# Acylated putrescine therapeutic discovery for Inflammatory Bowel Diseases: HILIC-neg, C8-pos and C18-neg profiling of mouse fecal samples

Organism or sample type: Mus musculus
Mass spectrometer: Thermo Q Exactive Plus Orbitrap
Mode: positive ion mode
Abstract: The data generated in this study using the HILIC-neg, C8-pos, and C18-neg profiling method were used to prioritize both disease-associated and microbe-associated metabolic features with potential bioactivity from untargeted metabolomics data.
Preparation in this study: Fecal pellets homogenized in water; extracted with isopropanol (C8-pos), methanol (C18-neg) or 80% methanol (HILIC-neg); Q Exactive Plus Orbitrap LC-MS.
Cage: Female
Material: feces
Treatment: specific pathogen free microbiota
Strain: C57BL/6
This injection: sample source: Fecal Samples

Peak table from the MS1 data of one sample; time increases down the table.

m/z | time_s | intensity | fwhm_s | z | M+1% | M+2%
599.502 | 531 | 1.0e6 | 4 | - | - | -
692.404 | 531 | 7.7e5 | 3 | 2 | 57 | -
366.139 | 531 | 4.8e5 | 7 | - | - | -
756.597 | 531 | 4.4e5 | 4 | 1 | 38 | -
691.264 | 531 | 2.9e5 | 7 | - | - | -
851.967 | 532 | 4.4e5 | 8 | - | - | -
675.567 | 532 | 1.0e6 | 4 | 1 | 58 | 16
337.273 | 532 | 1.6e6 | 4 | 1 | 20 | -
654.239 | 532 | 8.1e5 | 7 | - | - | -
643.484 | 532 | 6.8e5 | 7 | 2 | 42 | -
809.603 | 532 | 5.5e5 | 3 | - | - | -
779.563 | 532 | 5.2e5 | 6 | - | - | -
774.607 | 532 | 3.8e5 | 4 | 1 | 42 | -
866.642 | 532 | 3.6e5 | 6 | - | - | -
680.258 | 532 | 3.4e5 | 6 | - | - | -
678.545 | 532 | 3.2e5 | 3 | 1 | 41 | -
566.551 | 532 | 1.4e6 | 3 | 1 | 38 | 7
836.957 | 532 | 8.5e5 | 8 | 3 | 76 | -
690.763 | 532 | 6.9e5 | 5 | - | - | -
691.014 | 532 | 5.6e5 | 7 | - | - | -
600.505 | 532 | 4.6e5 | 4 | - | - | -
628.588 | 532 | 3.7e5 | 3 | 1 | 37 | -
727.287 | 532 | 3.5e5 | 2 | 2 | 51 | -
782.597 | 532 | 3.1e5 | 3 | 1 | 65 | -
631.976 | 533 | 9.8e5 | 7 | - | - | -
643.233 | 533 | 8.5e5 | 7 | - | - | -
548.540 | 533 | 3.4e5 | 4 | 1 | 54 | -
752.552 | 533 | 3.2e5 | 2 | - | - | -
851.298 | 533 | 3.6e5 | 8 | - | - | -
643.735 | 533 | 5.0e5 | 6 | - | - | -
680.007 | 533 | 4.8e5 | 9 | - | - | -
537.488 | 533 | 4.5e5 | 8 | - | - | -
588.532 | 533 | 4.2e5 | 6 | 1 | 43 | -
632.979 | 533 | 3.9e5 | 5 | - | - | -
780.567 | 533 | 2.9e5 | 6 | - | - | -
842.672 | 534 | 3.2e5 | 3 | 1 | 47 | -
836.624 | 534 | 6.3e5 | 7 | 1 | 63 | -
632.728 | 534 | 5.2e5 | 7 | - | - | -
598.541 | 534 | 4.7e5 | 3 | 1 | 38 | -
423.398 | 534 | 4.2e5 | 4 | 1 | 41 | -
679.505 | 535 | 4.3e5 | 8 | 1 | 29 | -
864.653 | 535 | 3.9e5 | 4 | 1 | 53 | -
668.750 | 535 | 5.9e5 | 8 | - | - | -
885.656 | 535 | 3.0e5 | 7 | 3 | 97 | -
679.756 | 535 | 5.9e5 | 6 | - | - | -
705.413 | 535 | 4.2e5 | 4 | 2 | 85 | -
763.568 | 535 | 8.3e5 | 4 | - | - | -
632.227 | 536 | 1.2e6 | 7 | 1 | 7 | -
669.251 | 536 | 3.1e5 | 7 | - | - | -
716.281 | 536 | 3.0e5 | 6 | - | - | -
744.593 | 536 | 5.0e5 | 11 | 1 | 51 | 12
668.499 | 536 | 4.1e5 | 8 | 2 | 110 | -
749.554 | 536 | 1.2e6 | 5 | - | - | -
573.528 | 536 | 6.8e5 | 5 | 1 | 23 | -
834.600 | 536 | 6.2e5 | 4 | 1 | 54 | -
764.572 | 536 | 3.5e5 | 4 | - | - | -
572.525 | 537 | 1.7e6 | 4 | - | - | -
792.589 | 537 | 9.9e5 | 4 | 1 | 46 | -
714.624 | 537 | 5.1e5 | 6 | 1 | 46 | -
657.494 | 537 | 4.2e5 | 7 | - | - | -
586.541 | 537 | 3.7e5 | 5 | - | - | -
627.496 | 537 | 3.0e5 | 4 | 1 | 48 | -
397.383 | 537 | 1.5e6 | 6 | 1 | 30 | 7
601.423 | 537 | 1.4e6 | 6 | 1 | 42 | 11
750.541 | 537 | 1.1e6 | 3 | 1 | 47 | -
613.423 | 537 | 5.4e5 | 5 | 1 | 43 | -
385.383 | 537 | 3.7e5 | 5 | 1 | 30 | -
541.538 | 538 | 6.8e5 | 4 | 1 | 21 | -
610.483 | 538 | 5.6e5 | 4 | 1 | 42 | 8
794.607 | 538 | 3.9e5 | 7 | 1 | 61 | -
705.274 | 538 | 3.3e5 | 7 | - | - | -
657.743 | 538 | 6.1e5 | 8 | - | - | -
657.994 | 538 | 5.3e5 | 7 | - | - | -
720.583 | 539 | 1.2e6 | 7 | 1 | 25 | -
523.508 | 539 | 8.2e5 | 4 | 1 | 37 | 8
505.498 | 539 | 3.2e5 | 4 | 1 | 35 | -
808.582 | 539 | 1.3e6 | 4 | 1 | 54 | -
744.553 | 539 | 7.5e5 | 4 | - | - | -
563.503 | 539 | 4.6e5 | 5 | 1 | 39 | -
769.593 | 539 | 4.4e5 | 4 | - | - | -
545.491 | 539 | 4.1e5 | 4 | - | - | -
726.543 | 539 | 3.5e5 | 6 | - | - | -
718.573 | 539 | 5.5e5 | 4 | - | - | -
694.267 | 539 | 4.0e5 | 8 | - | - | -
646.486 | 540 | 5.9e5 | 8 | - | - | -
590.548 | 540 | 5.7e5 | 3 | 1 | 35 | -
832.582 | 540 | 5.4e5 | 3 | 1 | 53 | -
745.556 | 540 | 3.4e5 | 5 | - | - | -
568.566 | 540 | 8.5e5 | 4 | 1 | 38 | 8
707.579 | 540 | 8.3e5 | 6 | - | - | -
768.553 | 540 | 8.1e5 | 3 | 1 | 52 | 13
646.988 | 540 | 7.7e5 | 7 | - | - | -
855.970 | 540 | 3.8e5 | 7 | - | - | -
770.605 | 540 | 3.5e5 | 5 | 1 | 45 | -
694.518 | 540 | 3.7e5 | 7 | - | - | -
683.511 | 541 | 3.8e5 | 8 | - | - | -
646.737 | 541 | 9.1e5 | 7 | 2 | 52 | -
856.304 | 541 | 5.5e5 | 9 | 1 | 29 | -
708.582 | 541 | 4.2e5 | 5 | 1 | 23 | -
500.467 | 541 | 1.3e6 | 4 | 1 | 37 | 7
